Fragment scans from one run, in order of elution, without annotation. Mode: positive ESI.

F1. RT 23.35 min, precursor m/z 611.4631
611.463 (100)

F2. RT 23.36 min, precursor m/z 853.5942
91.055 (5), 851.577 (6), 853.597 (100)

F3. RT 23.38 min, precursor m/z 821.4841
417.207 (7), 419.222 (6), 431.185 (7), 432.193 (5), 433.239 (12), 434.244 (8), 445.204 (13), 446.207 (12), 447.217 (14), 448.222 (6), 459.218 (8), 460.224 (12), 461.232 (13), 462.239 (5), 505.224 (5), 761.465 (5), 819.580 (19), 821.485 (100)

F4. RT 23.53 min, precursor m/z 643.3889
641.513 (4), 641.548 (16), 643.389 (100)

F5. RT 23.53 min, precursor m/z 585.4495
583.508 (10), 585.448 (100)

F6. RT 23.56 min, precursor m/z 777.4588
419.221 (4), 431.186 (9), 433.238 (13), 434.244 (6), 445.202 (13), 446.208 (11), 447.218 (12), 459.217 (8), 460.225 (12), 461.232 (10), 777.459 (100)

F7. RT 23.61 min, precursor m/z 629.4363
90.977 (14), 561.449 (100), 562.452 (35), 563.455 (5), 627.531 (17), 627.606 (8)

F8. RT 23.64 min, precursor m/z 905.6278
603.404 (4), 905.627 (100)

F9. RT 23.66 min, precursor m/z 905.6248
91.054 (4), 317.209 (6), 603.402 (4), 905.627 (100)

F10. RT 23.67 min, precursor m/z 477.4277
475.412 (4), 477.428 (100)

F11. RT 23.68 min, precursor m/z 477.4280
477.428 (100)

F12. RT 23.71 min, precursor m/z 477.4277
475.412 (3), 477.429 (100)

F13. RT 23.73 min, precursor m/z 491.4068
489.428 (3), 491.407 (100)

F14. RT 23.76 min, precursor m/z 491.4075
489.426 (1), 491.407 (100)

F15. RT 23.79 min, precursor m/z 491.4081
491.408 (100)

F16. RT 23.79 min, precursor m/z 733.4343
403.193 (3), 417.207 (8), 418.212 (5), 419.222 (5), 431.188 (14), 431.224 (5), 432.194 (5), 432.228 (4), 433.240 (11), 434.244 (7), 445.202 (17), 445.238 (4), 446.210 (12), 446.242 (4), 447.217 (11), 459.217 (8), 460.225 (15), 461.232 (14), 462.237 (4), 473.233 (5), 474.239 (3), 505.223 (5), 533.254 (3), 731.620 (3), 733.433 (100)

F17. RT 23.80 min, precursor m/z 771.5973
226.953 (6), 769.633 (6), 771.595 (100)

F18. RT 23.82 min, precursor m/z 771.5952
771.594 (100), 771.644 (5)

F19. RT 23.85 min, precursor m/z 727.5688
684.422 (13), 727.569 (100)

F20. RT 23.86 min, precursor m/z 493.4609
491.407 (20), 491.443 (4), 493.458 (100)

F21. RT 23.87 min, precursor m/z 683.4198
124.087 (2), 683.420 (100)

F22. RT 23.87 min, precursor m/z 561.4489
237.113 (4), 311.259 (3), 559.470 (5), 559.506 (8), 561.449 (100)

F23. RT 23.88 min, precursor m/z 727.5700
683.419 (3), 684.424 (34), 685.427 (15), 686.430 (2), 725.604 (3), 727.569 (100)

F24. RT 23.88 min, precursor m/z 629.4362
90.977 (18), 561.448 (100), 562.452 (41), 563.455 (7), 627.533 (4), 627.568 (3), 627.606 (3)

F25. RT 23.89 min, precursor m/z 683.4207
683.420 (100), 683.557 (1), 683.633 (1)

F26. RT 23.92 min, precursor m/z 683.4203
683.421 (100), 683.544 (2)

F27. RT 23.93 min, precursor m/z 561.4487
559.469 (5), 559.505 (11), 561.449 (100)

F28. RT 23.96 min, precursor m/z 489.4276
487.360 (14), 489.429 (100)

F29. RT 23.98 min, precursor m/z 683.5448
595.377 (8), 596.380 (4), 613.482 (2), 614.486 (1), 621.426 (3), 636.452 (15), 637.456 (7), 683.544 (100)

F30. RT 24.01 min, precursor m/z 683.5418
432.302 (7), 433.303 (3), 595.377 (52), 596.381 (22), 597.384 (4), 613.481 (5), 614.483 (3), 621.427 (18), 622.431 (9), 636.452 (92), 637.456 (44), 638.458 (10), 681.527 (3), 683.544 (100)

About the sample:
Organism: Pseudo-nitzschia multistriata
Acquired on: Bruker Daltonics maXis series
Material: cell pellet endo-metabolites
Medium: artificial sea water
Study: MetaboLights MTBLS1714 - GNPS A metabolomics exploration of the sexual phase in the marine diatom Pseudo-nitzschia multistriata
